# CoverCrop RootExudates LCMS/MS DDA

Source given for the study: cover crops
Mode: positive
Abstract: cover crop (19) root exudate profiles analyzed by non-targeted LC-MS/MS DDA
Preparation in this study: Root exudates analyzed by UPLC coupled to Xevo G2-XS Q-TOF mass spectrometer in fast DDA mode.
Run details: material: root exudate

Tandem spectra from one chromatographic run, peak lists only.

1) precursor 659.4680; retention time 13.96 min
659.4706:100 642.6169:55 133.0955:54 185.1174:39 348.2195:34 505.3434:34 311.2913:33 642.6577:31 540.5836:30 175.1356:25 501.3700:25 577.5540:23 135.0921:22 227.1296:22 575.3779:22 262.1342:21

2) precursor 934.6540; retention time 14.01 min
413.2933:100 145.0556:40 395.2646:20 395.2874:19 251.2429:15 414.2928:14 719.5418:13 414.3075:11 283.0639:9 617.2659:9 378.2753:8 927.1461:7 365.3229:6 734.5548:6 343.2814:5 543.2966:5 112.0848:5 809.8544:5 127.0355:5 175.1233:5 674.4952:5 171.0231:4 788.5682:4 898.5810:4

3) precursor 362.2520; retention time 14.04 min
234.1384:100 191.0910:55 320.2639:28 130.0336:27 163.0603:27 289.2134:27 264.0989:24

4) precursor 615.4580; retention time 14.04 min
615.4601:100 133.0927:8 263.1337:7 288.2166:6 386.8312:5 252.2048:5 318.1634:5 258.1483:5 410.2029:5 450.1591:5 398.3479:4

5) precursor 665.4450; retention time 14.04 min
575.3590:100 283.2640:60 625.4362:60 410.2890:49 374.2701:45 274.1667:42 552.3368:42 433.0435:38 117.0927:37 370.3669:37 403.1371:35 566.3475:32 197.0534:31 314.2664:31 393.2470:31 323.1927:29 603.5430:28 609.4046:28

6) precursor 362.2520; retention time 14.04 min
163.1150:100 151.1104:94 191.0982:81 303.1776:77 129.0264:68 209.0085:61 260.1591:58 305.1693:58

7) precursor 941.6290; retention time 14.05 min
941.6189:100 557.3134:2 862.7812:2 594.8885:2 436.7358:1 851.0414:1 875.0729:1 664.4915:1

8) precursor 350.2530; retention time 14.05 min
141.1259:100 177.1010:96 173.1382:83 183.1119:74 191.1042:45 263.1316:45 149.0669:40 197.1211:40 283.3226:38

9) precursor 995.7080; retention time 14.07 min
995.7089:100 519.3082:5 930.7401:5 597.0673:3 383.2385:3 445.1289:3 371.1282:2

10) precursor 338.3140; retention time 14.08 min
221.1189:100 149.1304:89 108.0277:68 69.0688:61 161.1092:61 77.0393:55 199.1129:50 95.0508:48 122.1063:48 292.1943:48 140.0256:43 79.0525:41 165.1821:41 296.9289:41

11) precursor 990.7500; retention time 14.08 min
990.7548:100 283.2600:17 283.2797:4 288.0663:4 460.3817:4 958.6436:4 949.9785:3 303.2427:3

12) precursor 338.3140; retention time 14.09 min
207.1087:100 109.1114:94 214.1743:94 81.0664:87 239.1791:47 294.2379:41 298.3135:41 153.0733:39 202.1541:34 215.1472:33 86.1046:31 323.2654:31 308.1084:30 97.0688:28 109.0967:28 265.1039:28 278.1414:28 296.3346:28

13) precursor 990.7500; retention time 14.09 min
990.7497:100 283.2610:12 275.2423:4 415.3387:3 507.3083:3

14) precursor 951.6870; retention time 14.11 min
951.6774:100 569.2314:4 708.0723:2 906.4625:2 565.2121:2 943.9503:2 491.3183:2 897.5857:2

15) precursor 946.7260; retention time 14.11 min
946.7284:100 283.2691:21 283.2557:12 901.6586:7 281.2585:6 199.1405:4 178.8020:4 559.4766:4 867.0817:4 906.9787:3 749.9813:3 277.2185:3

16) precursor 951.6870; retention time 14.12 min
951.6742:100 258.1752:2 365.2564:2 606.3510:2 875.8859:2 911.5934:2

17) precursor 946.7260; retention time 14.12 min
946.7200:100 283.2648:31 900.7774:4 546.4384:4 351.1874:4 284.2701:3 321.3921:3 415.3503:3 543.5367:3

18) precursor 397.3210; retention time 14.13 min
261.2709:100 123.0903:94 81.0707:89 123.1187:81 261.2559:79 241.1100:77 262.2579:75 163.1477:72 203.1424:64 81.0750:62 163.1114:58 95.0877:57 189.1372:57 57.0713:53 109.1055:53 145.1043:49 205.2084:47 313.1190:47 247.7392:45 267.0833:45 192.0279:43 105.0706:40 147.0801:40 79.0558:38 97.0650:38 103.0720:38 111.1104:38 157.1026:38

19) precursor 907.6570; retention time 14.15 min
907.6602:100 251.1610:4 355.0788:3 680.4338:3 695.6978:3 600.3749:3 415.0424:3 355.0667:2 429.0896:2 839.6564:2 371.1059:2 717.7929:2 722.3315:2

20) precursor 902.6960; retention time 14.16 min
902.6976:100 283.2633:11 321.2487:6 368.3671:6 283.2778:5 731.5994:5 174.1347:4 165.0935:4 571.7227:4 462.7130:3 278.2517:3 284.2747:3 457.3918:3 782.9578:3 886.6382:3 233.1697:3 277.2196:3 519.2692:3 601.3720:3 345.1226:3

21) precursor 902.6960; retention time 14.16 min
902.6949:100 283.2639:15 283.2530:5 867.9396:5 731.7578:4 862.9594:4 747.7731:4 345.1077:4 885.6695:4 283.2878:4 233.1854:3 434.2764:3 177.1081:3 277.2060:3 121.0618:3 820.9579:3

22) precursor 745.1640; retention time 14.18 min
745.1681:100 611.5731:10 697.8091:8 694.0674:8 268.9836:7 471.4929:7 679.4384:5 705.4764:5 717.2137:5 732.4498:5 610.4589:5

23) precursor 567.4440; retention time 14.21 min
567.4476:100 116.0505:23 438.3058:22 487.3782:13 490.3923:13 285.1956:11 506.3357:11 549.4466:10 238.2162:10 561.3502:10 198.9998:9 279.0492:9 381.1201:9 442.1141:9 186.1209:9 177.1036:8 519.3606:8

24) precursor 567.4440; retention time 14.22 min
497.3547:100 298.2920:89 438.2810:79 168.0030:75 336.2253:74 148.0267:61 273.1416:60 164.0247:40 409.7733:40 358.3136:39 552.3512:37 232.9779:35 412.3297:33 505.4181:33 300.1958:32 507.3550:32 532.3793:32

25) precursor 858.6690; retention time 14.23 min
858.6682:100 283.2640:24 283.2548:10 284.2847:5 284.2645:4 531.3721:3 728.9163:2 211.1379:2 592.4128:2 186.1294:2 485.3747:2 831.2221:2 148.0832:1 447.3413:1 856.4349:1 277.2177:1 441.2997:1 503.4011:1 606.2897:1 277.2833:1 391.3158:1 529.8104:1 737.5018:1 233.1856:1 383.2317:1 537.3223:1 131.0775:1 415.3418:1

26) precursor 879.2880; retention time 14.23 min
454.4743:100 503.3310:97 596.8086:84 834.4069:74 567.5264:65 718.4644:61 873.9706:58

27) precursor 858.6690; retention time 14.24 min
858.6680:100 283.2638:14 441.3002:6 283.2794:4 371.3196:2 284.2647:2 832.2962:1 422.3138:1 376.2487:1 133.0872:1 415.3346:1 430.3146:1 678.9108:1 696.6226:1 252.8383:1 559.4603:1 601.3961:1 297.1748:1 359.0655:1 441.2775:1 650.4216:1 87.0428:1 275.2003:1 541.3757:1 587.5005:1 693.8580:1 702.5838:1 794.8229:1

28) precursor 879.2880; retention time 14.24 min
496.3256:100 519.3131:47 605.4761:38 833.5824:37 844.4451:37 574.7581:35 552.4135:34 177.1165:31 838.6481:26

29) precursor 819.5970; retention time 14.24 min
819.6063:100 819.5854:52 494.2350:17 397.2285:9 665.4595:8 496.8391:6 618.4803:6 141.1166:5 227.2070:5 309.2747:5 661.4504:5 740.5223:5

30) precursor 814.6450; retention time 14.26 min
814.6461:100 283.2656:52 277.2278:10 284.2637:9 522.4198:5 193.1267:5 133.0856:5 523.3650:5 621.4326:4 627.4484:4 341.0175:4

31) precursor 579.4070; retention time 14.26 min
199.0784:100 328.1506:96 356.0829:79 475.0175:53 563.0607:51 491.1692:49 155.1133:45 402.0020:45 281.0423:43 464.3431:43 73.0445:38 281.1799:38

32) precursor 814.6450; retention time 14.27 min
283.2649:100 814.6478:93 730.3796:8 661.4456:7 597.5230:6 195.1590:5 311.2078:5 344.1445:5 165.0911:5 259.1726:4 646.4086:4 341.0252:4 275.2308:4 521.0148:4 695.4968:4 797.5363:4 165.1367:4 372.3213:4

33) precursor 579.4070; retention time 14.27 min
419.1659:100 507.3337:96 529.1944:78 107.0866:70 278.1884:70 107.0492:67 259.1638:67 317.2241:67 392.1332:67 401.9773:67

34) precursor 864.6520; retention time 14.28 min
864.6499:100 370.8130:8 654.3933:7 632.5395:4 343.2267:4 819.5486:3 836.4341:3 439.2534:3 562.4515:3 537.4109:3 560.5543:3

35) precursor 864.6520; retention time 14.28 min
864.6616:100 315.2367:15 543.3611:10 495.2819:10 624.4355:7 831.4574:6 563.4554:5 351.8654:5 775.5052:5 824.9152:5

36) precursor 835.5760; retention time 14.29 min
835.5673:100 549.0361:11 221.0938:6 489.0414:6 355.0774:6 795.6847:6 631.3642:5 496.8432:5 511.8259:5 431.0560:4 563.0648:4 579.5251:4 305.2502:4 651.4528:4 579.1294:4 231.0576:4 348.2773:4 349.1103:4 381.9844:4 568.7121:4 649.4345:4 753.4619:4

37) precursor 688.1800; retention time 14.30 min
432.0928:100 431.0963:54 343.0174:45 357.0747:42 431.0825:42 283.0640:35 433.0869:34 327.2663:31 503.3168:31 661.4249:30 357.0577:27 449.1348:25 456.3371:25 223.0757:24 355.0675:24 133.0905:23 358.0774:23 147.0760:21 567.1011:21 299.1056:18 430.5142:18 345.0071:18 429.0769:18 223.0953:16 677.7150:16 343.0326:14 527.3843:14 434.0862:14

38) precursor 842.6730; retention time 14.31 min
374.1595:100 681.6055:76 671.5866:56 795.0605:51 622.4120:37 284.2652:34 666.4644:34 662.6406:33 283.2617:28 760.9138:27 680.6274:26 244.1607:24 717.4108:24 175.1271:22 328.1838:22 591.8658:22 706.4700:22

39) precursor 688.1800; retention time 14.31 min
433.0862:100 431.0899:58 321.8103:35 236.0663:31 436.9942:28 432.0799:26 344.0198:25 431.1235:22 429.0797:21 430.0968:21 527.3833:19 341.0286:18 429.1028:17 358.0701:15 359.0763:15 345.0145:14 430.0777:14 619.9259:13 295.1023:12 211.0070:12 221.0938:10 480.9474:10 133.0914:9 355.9905:9 223.0764:8 297.1150:8 358.0787:8 411.3478:8

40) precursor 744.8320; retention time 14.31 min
744.8399:100 744.8221:48 117.0911:22 674.6779:21 473.3269:17 717.5074:17 550.4013:12 672.5049:12 233.1981:11 740.6143:11 673.3272:10 392.7439:10 497.3156:10

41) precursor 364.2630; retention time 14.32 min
237.1097:100 219.1031:55 107.9625:50 263.0966:40 305.1834:40 190.0632:37 247.1462:37 319.1600:37 233.1082:33 263.1601:33 307.1535:33 251.1266:32 261.1163:32

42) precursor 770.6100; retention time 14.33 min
283.2657:100 284.2767:14 133.0894:13 259.1980:13 284.2617:10 283.2437:9 669.3749:8 725.4678:8 283.1508:8 389.3761:7 725.4396:7 233.1949:6 422.3301:6 532.5165:5 641.4583:5 753.5760:5 610.0923:5

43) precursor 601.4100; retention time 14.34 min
295.1745:100 560.0540:29 296.1934:22 239.1438:20 401.2255:18 443.6810:17 211.1118:16 227.0922:16 422.0982:16 556.2249:16 576.9099:16 438.7688:15 89.0612:14 127.1179:14 221.0160:14 561.3878:14 561.4072:14 584.3405:14

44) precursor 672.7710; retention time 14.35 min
81.0321:100 355.0724:54 285.2798:51 415.2540:51 385.1647:49 233.0086:46

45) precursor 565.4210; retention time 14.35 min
348.2820:100 427.4286:54 525.3987:52 479.4968:46 441.8118:43 443.7845:41 185.1251:39 499.1211:39 530.4173:39 531.2375:39

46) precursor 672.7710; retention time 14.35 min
672.7731:100 225.1332:15 335.2447:14 450.2965:10 525.4108:10 625.8882:10 133.0844:10 250.1808:10

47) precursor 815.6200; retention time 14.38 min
815.6231:100 344.2017:11 780.5298:8 387.2462:7 760.6017:6 221.0975:6 219.1502:6 305.1494:6 305.1768:5 487.3525:5

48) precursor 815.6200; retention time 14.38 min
628.4346:100 774.5978:100 293.1663:96 312.2626:96 612.4373:96 734.9059:81 577.8756:77 780.4994:77 504.1265:73 779.5082:73 474.9243:69

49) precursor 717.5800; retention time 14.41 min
717.5900:100 401.3168:10 568.4341:7 455.0868:7 634.9625:7 372.2264:6 611.5658:6 302.2355:6 563.4661:5 152.0507:5 497.3224:5 641.5190:5 501.4430:5 588.9095:5 650.1857:5 447.2379:4 500.4262:4

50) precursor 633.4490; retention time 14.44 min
633.4505:100 577.3352:6 337.1333:5 238.1418:5 147.0009:5 227.1987:5 461.3141:5 616.3785:5

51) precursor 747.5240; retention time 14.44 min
747.5138:100 618.6875:15 302.0279:9 247.8196:8 612.9327:8 423.0703:8 186.1273:8 145.9950:6 435.1045:6 177.1192:6 355.0596:6 233.1752:5 260.0912:5 707.6054:5
